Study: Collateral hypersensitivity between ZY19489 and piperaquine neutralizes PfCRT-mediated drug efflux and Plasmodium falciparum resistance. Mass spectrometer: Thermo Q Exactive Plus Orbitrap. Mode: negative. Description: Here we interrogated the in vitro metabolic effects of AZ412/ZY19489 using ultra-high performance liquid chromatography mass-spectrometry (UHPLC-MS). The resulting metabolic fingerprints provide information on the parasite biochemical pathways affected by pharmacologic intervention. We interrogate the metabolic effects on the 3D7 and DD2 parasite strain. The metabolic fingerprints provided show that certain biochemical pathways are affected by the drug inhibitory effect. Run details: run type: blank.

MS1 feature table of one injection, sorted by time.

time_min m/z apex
20.32 433.358 7.2e4
20.32 414.243 6.6e4
20.32 379.292 6.3e4
20.32 771.521 5.8e4
20.32 774.541 5.2e4
20.33 371.257 4.6e5
20.33 302.190 4.3e5
20.33 347.212 1.8e5
20.33 450.307 1.4e5
20.33 410.377 9.0e4
20.33 313.222 8.8e4
20.33 484.450 7.5e4
20.33 385.228 7.0e4
20.34 568.508 3.8e5
20.34 345.233 2.8e5
20.34 309.256 2.7e5
20.34 377.259 2.0e5
20.34 383.329 1.2e5
20.34 497.398 1.0e5
20.34 347.230 1.0e5
20.34 426.243 1.0e5
20.34 401.267 1.0e5
20.34 257.213 9.7e4
20.34 533.434 9.6e4
20.34 386.212 8.7e4
20.34 396.241 7.4e4
20.34 485.280 7.1e4
20.34 349.228 7.1e4
20.34 375.261 6.9e4
20.34 257.177 6.8e4
20.34 509.325 6.7e4
20.34 534.393 6.5e4
20.34 379.256 5.9e4
20.35 439.275 4.8e5
20.35 430.330 2.4e5
20.35 387.288 1.8e5
20.35 308.201 1.2e5
20.35 388.283 7.9e4
20.35 331.240 7.3e4
20.35 470.333 6.3e4
20.35 466.294 5.6e4
20.36 272.224 3.5e5
20.36 424.272 1.8e5
20.36 341.282 1.4e5
20.36 268.156 7.5e4
20.36 400.284 6.2e4
20.37 416.278 2.9e5
20.37 461.304 2.0e5
20.37 509.361 1.8e5
20.37 485.234 1.7e5
20.37 255.209 1.7e5
20.37 347.272 1.6e5
20.37 445.322 1.5e5
20.37 420.266 1.2e5
20.37 417.254 1.1e5
20.37 418.293 1.1e5
20.37 333.256 9.9e4
20.37 346.204 7.1e4
20.37 419.270 6.3e4
20.37 442.302 6.2e4
20.37 346.225 5.5e4
20.38 443.387 3.1e5
20.38 305.177 2.9e5
20.38 439.356 2.1e5
20.38 537.429 1.4e5
20.38 449.340 1.2e5
20.38 580.435 9.2e4
20.38 505.330 8.5e4
20.39 429.327 1.8e5
20.39 529.349 1.6e5
20.39 444.309 1.4e5
20.39 459.301 1.2e5
20.39 619.438 1.2e5
20.39 624.498 1.2e5
20.39 417.290 9.0e4
20.39 528.352 8.4e4
20.40 334.240 5.8e5
20.40 375.237 3.0e5
20.40 398.256 2.2e5
20.40 416.303 1.7e5
20.40 370.273 1.3e5
20.40 410.304 1.2e5
20.40 384.233 1.1e5
20.40 414.335 9.6e4
20.40 277.182 9.4e4
20.40 352.212 7.4e4
20.40 366.197 6.8e4
20.40 384.288 6.5e4
20.40 295.204 5.6e4
20.41 554.528 2.9e5
20.41 348.196 6.2e4
20.41 428.351 5.3e4
20.42 397.272 5.2e5
20.42 344.265 2.6e5
20.42 307.160 2.0e5
20.42 494.398 1.8e5
20.42 336.303 1.7e5
20.42 554.492 1.6e5
20.42 418.244 1.0e5
20.42 436.272 8.5e4
